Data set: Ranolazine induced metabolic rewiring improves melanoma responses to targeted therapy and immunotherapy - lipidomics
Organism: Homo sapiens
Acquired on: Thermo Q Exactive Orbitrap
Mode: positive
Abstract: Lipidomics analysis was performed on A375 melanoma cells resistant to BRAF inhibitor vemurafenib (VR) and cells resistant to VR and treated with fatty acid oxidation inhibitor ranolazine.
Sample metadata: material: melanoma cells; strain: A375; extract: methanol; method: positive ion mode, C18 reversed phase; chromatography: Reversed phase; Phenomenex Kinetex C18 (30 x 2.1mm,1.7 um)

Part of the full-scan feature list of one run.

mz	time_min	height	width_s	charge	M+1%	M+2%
336.327	1.68	3.5e5	5	-	-	-
412.391	1.68	1.5e5	5	-	-	-
493.377	1.68	8.5e4	5	-	-	-
526.432	1.68	8.5e4	20	1	31	-
506.362	1.68	7.2e4	7	1	35	-
360.363	1.68	4.8e4	16	-	-	-
133.102	1.68	1.9e4	21	-	-	-
202.181	1.68	1.8e4	16	-	-	-
251.047	1.71	5.5e4	21	-	-	-
297.083	1.71	4.5e4	18	-	-	-
270.171	1.71	2.5e4	10	-	-	-
236.165	1.71	2.2e4	26	-	-	-
240.233	1.71	2.1e4	74	-	-	-
490.338	1.71	2.1e4	14	-	-	-
416.302	1.71	2.0e4	10	-	-	-
175.149	1.71	1.9e4	5	-	-	-
482.406	1.73	8.9e4	20	-	-	-
438.380	1.73	8.1e4	18	-	-	-
352.322	1.73	8.1e4	8	-	-	-
410.375	1.73	8.0e4	7	-	-	-
219.091	1.73	5.7e4	125	-	-	-
250.087	1.73	3.0e4	10	-	-	-
152.107	1.73	2.9e4	84	-	-	-
375.311	1.73	2.8e4	5	-	-	-
234.149	1.73	2.4e4	77	-	-	-
226.144	1.73	2.1e4	77	-	-	-
252.160	1.73	2.1e4	66	-	-	-
210.149	1.73	2.0e4	10	-	-	-
193.159	1.73	1.9e4	9	-	-	-
543.345	1.75	3.4e5	4	1	39	-
485.290	1.75	1.3e5	5	-	-	-
337.201	1.75	3.2e4	20	-	-	-
650.441	1.75	3.0e4	8	-	-	-
212.129	1.75	3.0e4	81	-	-	-
628.501	1.75	3.0e4	9	-	-	-
377.327	1.75	2.5e4	10	-	-	-
416.265	1.75	2.4e4	66	-	-	-
215.165	1.75	2.1e4	74	-	-	-
488.323	1.75	2.0e4	16	-	-	-
299.259	1.77	1.2e5	47	-	-	-
339.252	1.77	1.2e5	5	-	-	-
584.473	1.77	4.0e4	13	-	-	-
394.354	1.77	3.4e4	14	-	-	-
377.197	1.77	1.8e4	8	-	-	-
540.447	1.79	4.8e4	12	-	-	-
242.139	1.79	2.0e4	8	-	-	-
436.356	1.81	3.4e5	5	1	26	-
167.071	1.81	2.1e4	14	-	-	-
210.121	1.81	2.0e4	12	-	-	-
387.311	1.84	2.3e5	5	-	-	-
249.185	1.84	2.5e4	78	-	-	-
229.108	1.84	1.9e4	9	-	-	-
154.142	1.84	1.9e4	10	-	-	-
452.395	1.86	5.9e4	15	-	-	-
132.133	1.86	3.1e4	57	-	-	-
446.312	1.86	3.0e4	44	-	-	-
496.422	1.88	5.8e4	22	-	-	-
239.149	1.88	5.3e4	122	-	-	-
508.377	1.90	3.1e5	6	1	36	-
543.345	1.90	2.0e5	6	-	-	-
412.390	1.90	1.6e5	13	-	-	-
351.327	1.90	7.1e4	14	-	-	-
497.433	1.90	6.6e4	28	-	-	-
271.154	1.90	5.7e4	42	-	-	-
495.329	1.90	5.7e4	34	-	-	-
417.223	1.90	4.9e4	6	-	-	-
762.504	1.92	3.4e5	6	1	46	-
209.117	1.92	3.0e5	57	-	-	-
298.274	1.92	2.9e5	4	-	-	-
376.212	1.92	2.7e5	56	1	27	-
797.485	1.92	2.6e5	5	-	-	-
685.578	1.92	2.5e5	5	-	-	-
413.276	1.92	2.4e5	13	1	28	-
125.599	1.92	2.4e5	5	-	-	-
256.264	1.92	2.4e5	22	1	17	-
759.529	1.92	2.2e5	5	1	57	-
389.338	1.92	2.2e5	8	-	-	-
277.285	1.92	1.8e5	8	-	-	-
745.612	1.92	1.7e5	13	1	42	-
735.485	1.92	1.7e5	5	-	-	-
746.526	1.92	1.6e5	5	-	-	-
439.267	1.92	1.5e5	47	-	-	-
509.308	1.92	1.4e5	30	-	-	-
781.507	1.92	1.3e5	5	-	-	-
484.270	1.92	1.3e5	8	-	-	-
376.319	1.92	1.2e5	5	-	-	-
137.133	1.92	1.2e5	6	-	-	-
533.309	1.92	1.1e5	48	-	-	-
290.270	1.92	1.1e5	14	-	-	-
547.324	1.92	1.1e5	48	-	-	-
430.389	1.92	1.1e5	13	-	-	-
403.194	1.92	1.1e5	32	-	-	-
719.507	1.92	1.0e5	8	-	-	-
743.552	1.92	1.0e5	8	-	-	-
399.178	1.92	1.0e5	30	-	-	-
184.074	1.92	9.9e4	10	-	-	-
706.507	1.92	9.3e4	10	-	-	-
354.337	1.92	8.7e4	13	-	-	-
451.231	1.92	8.6e4	5	-	-	-
483.272	1.92	8.4e4	27	-	-	-
413.307	1.92	8.3e4	10	-	-	-
151.148	1.92	8.3e4	22	-	-	-
357.152	1.92	8.1e4	15	-	-	-
744.614	1.92	7.9e4	10	-	-	-
263.237	1.92	7.9e4	63	-	-	-
383.316	1.92	7.8e4	6	-	-	-
135.081	1.92	7.4e4	39	-	-	-
439.378	1.92	7.3e4	19	-	-	-
415.195	1.92	7.3e4	29	-	-	-
709.539	1.92	7.3e4	6	-	-	-
547.359	1.92	7.3e4	14	-	-	-
441.225	1.92	7.2e4	28	-	-	-
475.266	1.92	7.1e4	46	-	-	-
309.169	1.92	6.8e4	24	-	-	-
397.184	1.92	6.6e4	29	-	-	-
443.226	1.92	6.5e4	29	-	-	-
255.196	1.92	6.5e4	91	-	-	-
237.222	1.92	6.1e4	19	-	-	-
451.302	1.92	6.1e4	14	-	-	-
463.339	1.92	6.0e4	9	-	-	-
421.368	1.92	5.6e4	9	-	-	-
591.385	1.92	5.6e4	25	-	-	-
302.197	1.92	5.6e4	44	-	-	-
573.339	1.92	5.5e4	9	-	-	-
445.234	1.92	5.4e4	20	-	-	-
609.361	1.92	5.1e4	6	-	-	-
309.279	1.92	5.0e4	15	-	-	-
476.306	1.92	4.9e4	9	-	-	-
423.214	1.92	4.7e4	14	-	-	-
201.112	1.92	4.7e4	41	-	-	-
525.302	1.92	4.6e4	11	-	-	-
171.138	1.92	3.9e4	89	-	-	-
429.252	1.94	3.0e5	14	1	27	-
599.370	1.94	2.9e5	5	-	-	-
427.304	1.94	1.6e5	6	-	-	-
311.295	1.94	1.4e5	58	-	-	-
255.232	1.94	1.2e5	49	-	-	-
288.254	1.94	9.6e4	34	-	-	-
339.142	1.94	8.6e4	34	-	-	-
513.302	1.94	7.9e4	33	-	-	-
279.232	1.94	7.8e4	104	-	-	-
489.317	1.94	7.5e4	46	-	-	-
521.308	1.94	7.4e4	41	-	-	-
355.174	1.94	7.0e4	34	-	-	-
251.201	1.94	6.5e4	103	-	-	-
228.233	1.94	6.5e4	121	-	-	-
407.239	1.94	6.3e4	28	-	-	-
527.318	1.94	6.0e4	11	-	-	-
199.133	1.94	5.5e4	81	-	-	-
335.221	1.94	5.1e4	18	-	-	-
265.217	1.94	5.1e4	19	-	-	-
183.138	1.94	4.9e4	24	-	-	-
326.233	1.94	4.9e4	10	-	-	-
563.319	1.94	4.8e4	29	-	-	-
293.210	1.94	4.8e4	10	-	-	-
487.266	1.94	4.7e4	24	-	-	-
405.335	1.94	4.6e4	18	-	-	-
235.133	1.94	4.3e4	10	-	-	-
351.216	1.94	4.3e4	32	-	-	-
541.458	1.94	4.3e4	14	-	-	-
499.411	1.94	4.0e4	15	-	-	-
371.101	1.96	2.6e5	6	-	-	-
554.177	1.96	2.2e5	5	1	42	-
423.384	1.96	7.7e4	24	-	-	-
339.180	1.96	6.9e4	38	-	-	-
367.211	1.96	5.8e4	39	-	-	-
279.195	1.96	5.5e4	24	-	-	-
401.265	1.96	4.9e4	35	-	-	-
503.334	1.96	4.7e4	48	-	-	-
573.375	1.96	4.7e4	11	-	-	-
299.148	1.96	4.7e4	30	-	-	-
427.231	1.96	4.7e4	23	-	-	-
139.095	1.96	4.4e4	94	-	-	-
577.335	1.96	4.4e4	9	-	-	-
407.277	1.96	4.2e4	18	-	-	-
435.270	1.98	3.6e5	18	1	46	-
301.141	1.98	1.7e5	29	-	-	-
438.244	1.98	1.7e5	15	-	-	-
473.226	1.98	1.4e5	15	-	-	-
329.158	1.98	1.2e5	39	-	-	-
375.249	1.98	8.9e4	15	-	-	-
391.244	1.98	7.7e4	48	-	-	-
415.244	1.98	7.4e4	46	-	-	-
501.318	1.98	7.2e4	19	-	-	-
345.202	1.98	6.2e4	42	-	-	-
297.131	1.98	6.2e4	32	-	-	-
239.089	1.98	4.8e4	23	-	-	-
349.238	1.98	4.8e4	9	-	-	-
214.144	1.98	4.5e4	80	-	-	-
535.324	2.00	1.1e5	51	-	-	-
323.147	2.00	7.5e4	34	-	-	-
343.174	2.00	6.9e4	41	-	-	-
417.202	2.00	5.4e4	10	-	-	-
393.223	2.00	5.1e4	21	-	-	-
351.178	2.00	5.0e4	18	-	-	-
140.002	2.00	5.0e4	18	-	-	-
469.277	2.00	3.9e4	14	-	-	-
339.290	2.03	3.5e5	6	-	-	-
265.253	2.03	2.7e5	6	-	-	-
374.327	2.03	1.2e5	5	-	-	-
753.617	2.03	1.2e5	5	-	-	-
227.201	2.03	9.5e4	139	-	-	-
247.242	2.03	6.8e4	8	-	-	-
425.216	2.03	5.2e4	32	-	-	-
321.241	2.03	5.0e4	33	-	-	-
325.201	2.05	9.2e4	64	-	-	-
387.200	2.05	7.9e4	35	-	-	-
369.189	2.05	7.1e4	35	-	-	-
283.116	2.05	7.0e4	33	-	-	-
411.200	2.05	6.7e4	30	-	-	-
383.205	2.05	6.3e4	34	-	-	-
311.147	2.05	6.0e4	38	-	-	-
269.211	2.05	5.9e4	134	-	-	-
309.207	2.05	5.7e4	28	-	-	-
337.163	2.05	5.6e4	16	-	-	-
281.137	2.05	5.4e4	30	-	-	-
221.154	2.05	5.3e4	23	-	-	-
227.165	2.05	5.2e4	90	-	-	-
531.294	2.05	5.0e4	8	-	-	-
155.070	2.05	4.6e4	14	-	-	-
281.100	2.05	4.3e4	18	-	-	-
267.232	2.05	4.0e4	9	-	-	-
501.283	2.05	3.9e4	6	-	-	-
433.255	2.07	1.6e5	48	-	-	-
491.297	2.07	1.6e5	48	-	-	-
421.255	2.07	1.2e5	51	-	-	-
539.479	2.07	1.2e5	22	-	-	-
451.265	2.07	1.2e5	37	-	-	-
489.282	2.07	1.2e5	49	-	-	-
497.308	2.07	1.0e5	47	-	-	-
341.158	2.07	9.5e4	34	-	-	-
209.154	2.07	9.0e4	121	-	-	-
457.241	2.07	8.8e4	29	-	-	-
381.189	2.07	8.2e4	32	-	-	-
417.337	2.07	7.7e4	21	-	-	-
467.262	2.07	6.4e4	30	-	-	-
323.185	2.07	6.4e4	42	-	-	-
327.180	2.07	6.4e4	43	-	-	-
569.490	2.07	6.2e4	15	-	-	-
345.152	2.07	6.0e4	24	-	-	-
295.153	2.07	5.6e4	33	-	-	-
527.443	2.07	5.4e4	14	-	-	-
385.234	2.07	4.9e4	6	-	-	-
559.361	2.07	4.9e4	19	-	-	-
433.291	2.07	4.8e4	10	-	-	-
385.221	2.07	4.8e4	25	-	-	-
255.122	2.07	4.6e4	20	-	-	-
222.149	2.07	4.2e4	8	-	-	-
135.084	2.07	3.5e4	9	-	-	-
415.342	2.09	2.5e5	4	-	-	-
459.270	2.09	1.2e5	48	-	-	-
363.253	2.09	1.1e5	15	-	-	-
423.271	2.09	1.1e5	52	-	-	-
365.229	2.09	9.1e4	47	-	-	-
295.115	2.09	9.0e4	33	-	-	-
385.184	2.09	7.1e4	32	-	-	-
325.163	2.09	6.8e4	35	-	-	-
411.225	2.09	6.1e4	15	-	-	-
359.218	2.09	5.9e4	41	-	-	-
309.131	2.09	5.8e4	16	-	-	-
373.234	2.09	5.8e4	40	-	-	-
471.308	2.09	4.9e4	8	-	-	-
457.292	2.09	4.7e4	20	-	-	-
228.196	2.11	2.8e5	6	-	-	-
408.309	2.11	9.1e4	13	-	-	-
284.295	2.13	2.1e5	13	-	-	-
377.229	2.13	1.2e5	55	-	-	-
271.227	2.13	5.7e4	27	-	-	-
719.560	2.15	3.0e5	9	1	44	-
393.298	2.15	8.3e4	13	-	-	-
393.373	2.15	6.2e4	9	-	-	-
395.389	2.17	2.5e5	13	1	35	-
818.566	2.17	2.4e5	5	-	-	-
191.107	2.17	1.1e5	76	-	-	-
343.296	2.17	8.8e4	52	-	-	-
729.433	2.17	8.4e4	11	-	-	-
237.149	2.17	8.4e4	62	-	-	-
455.261	2.17	8.2e4	28	-	-	-
466.260	2.17	7.7e4	41	-	-	-
982.624	2.17	7.5e4	9	-	-	-
295.227	2.17	6.9e4	46	-	-	-
269.175	2.17	6.7e4	56	-	-	-
163.112	2.17	6.6e4	46	-	-	-
565.334	2.17	6.6e4	44	-	-	-
367.337	2.17	5.9e4	6	-	-	-
260.149	2.17	5.7e4	51	-	-	-
390.213	2.17	5.5e4	30	-	-	-
399.326	2.17	5.2e4	8	-	-	-
257.139	2.17	5.0e4	16	-	-	-
265.180	2.17	4.8e4	6	-	-	-
628.195	2.19	3.5e5	5	-	-	-
746.596	2.19	3.1e5	10	-	-	-
221.223	2.19	3.0e5	15	-	-	-
394.223	2.19	2.8e5	53	1	35	-
134.487	2.19	2.7e5	5	-	-	-
763.566	2.19	2.1e5	11	1	46	-
418.260	2.19	1.5e5	49	-	-	-
417.369	2.19	1.3e5	10	-	-	-
457.283	2.19	1.3e5	13	-	-	-
283.264	2.19	1.2e5	76	-	-	-
531.329	2.19	9.1e4	49	-	-	-
239.128	2.19	9.1e4	67	-	-	-
714.606	2.19	8.8e4	9	-	-	-
297.243	2.19	8.3e4	115	-	-	-
310.311	2.19	8.0e4	6	-	-	-
441.309	2.19	8.0e4	11	-	-	-
283.154	2.19	7.5e4	57	-	-	-
223.133	2.19	7.1e4	56	-	-	-
213.185	2.19	6.8e4	11	-	-	-
269.138	2.19	6.7e4	44	-	-	-
304.176	2.19	6.7e4	43	-	-	-
465.431	2.19	6.5e4	19	-	-	-
219.138	2.19	6.3e4	46	-	-	-
253.217	2.19	6.1e4	97	-	-	-
288.181	2.19	5.8e4	29	-	-	-
159.117	2.19	5.7e4	47	-	-	-
313.164	2.19	5.6e4	34	-	-	-
199.097	2.19	5.6e4	25	-	-	-
149.096	2.19	5.5e4	29	-	-	-
405.224	2.19	5.4e4	23	-	-	-
332.207	2.19	5.2e4	38	-	-	-
307.190	2.19	5.2e4	23	-	-	-
346.223	2.19	4.9e4	23	-	-	-
377.196	2.19	4.9e4	13	-	-	-
448.255	2.19	4.8e4	20	-	-	-
179.143	2.19	4.7e4	5	-	-	-
595.381	2.19	4.3e4	15	-	-	-
199.170	2.19	4.3e4	13	-	-	-
171.138	2.19	4.0e4	11	-	-	-
463.301	2.22	2.6e5	16	1	24	-
493.313	2.22	1.1e5	48	-	-	-
801.675	2.22	9.2e4	10	-	-	-
453.281	2.22	9.1e4	37	-	-	-
336.202	2.22	8.8e4	58	-	-	-
139.112	2.22	6.8e4	66	-	-	-
521.344	2.22	6.8e4	48	-	-	-
297.170	2.22	6.7e4	49	-	-	-
348.202	2.22	6.2e4	46	-	-	-
151.112	2.22	6.1e4	48	-	-	-
401.216	2.22	5.3e4	23	-	-	-
320.207	2.22	5.1e4	29	-	-	-
395.241	2.22	4.4e4	13	-	-	-
224.128	2.22	4.3e4	9	-	-	-
389.228	2.24	1.2e5	49	-	-	-
477.281	2.24	1.0e5	49	-	-	-
215.128	2.24	8.8e4	71	-	-	-
265.144	2.24	5.7e4	47	-	-	-
447.382	2.24	5.6e4	9	-	-	-
197.154	2.24	5.3e4	84	-	-	-
417.223	2.24	4.3e4	9	-	-	-
401.229	2.24	4.2e4	10	-	-	-
293.211	2.24	4.0e4	8	-	-	-
1007.657	2.26	1.5e5	5	1	60	-
419.240	2.26	1.0e5	48	-	-	-
507.292	2.26	8.7e4	46	-	-	-
437.287	2.26	7.5e4	47	-	-	-
407.315	2.26	7.0e4	8	-	-	-
163.076	2.26	6.4e4	130	-	-	-
473.325	2.28	2.0e5	9	-	-	-
466.276	2.28	1.6e5	15	-	-	-
383.331	2.28	1.6e5	27	-	-	-
729.468	2.28	1.5e5	4	-	-	-
479.297	2.28	1.4e5	53	-	-	-
447.271	2.28	1.4e5	48	-	-	-
581.526	2.28	1.3e5	14	1	41	-
403.244	2.28	1.2e5	49	-	-	-
473.286	2.28	1.2e5	49	-	-	-
194.118	2.28	1.1e5	127	-	-	-
353.158	2.28	9.9e4	34	-	-	-
341.196	2.28	9.5e4	57	-	-	-
445.255	2.28	9.2e4	47	-	-	-
311.185	2.28	9.1e4	58	-	-	-
503.297	2.28	8.9e4	48	-	-	-
553.334	2.28	8.7e4	47	-	-	-
463.266	2.28	8.2e4	47	-	-	-
465.282	2.28	8.1e4	33	-	-	-
399.200	2.28	8.1e4	34	-	-	-
593.365	2.28	7.6e4	47	-	-	-
567.349	2.28	6.8e4	39	-	-	-
511.323	2.28	6.6e4	28	-	-	-
507.329	2.28	6.5e4	38	-	-	-
403.280	2.28	6.1e4	15	-	-	-
239.164	2.28	6.1e4	51	-	-	-
607.381	2.28	5.9e4	46	-	-	-
309.131	2.28	5.8e4	9	-	-	-
301.165	2.28	5.7e4	51	-	-	-
525.302	2.28	5.6e4	9	-	-	-
517.349	2.28	5.4e4	48	-	-	-
173.117	2.28	4.8e4	11	-	-	-
611.375	2.28	4.7e4	19	-	-	-
387.249	2.28	4.7e4	17	-	-	-
287.148	2.28	4.4e4	15	-	-	-
579.350	2.28	4.3e4	11	-	-	-
422.327	2.30	3.6e5	4	-	-	-
190.050	2.30	3.3e5	4	-	-	-
1356.802	2.30	2.8e5	4	-	-	-
251.128	2.30	2.2e5	6	-	-	-
450.358	2.30	2.0e5	4	-	-	-
354.285	2.30	1.9e5	77	1	30	-
139.039	2.30	1.5e5	4	-	-	-
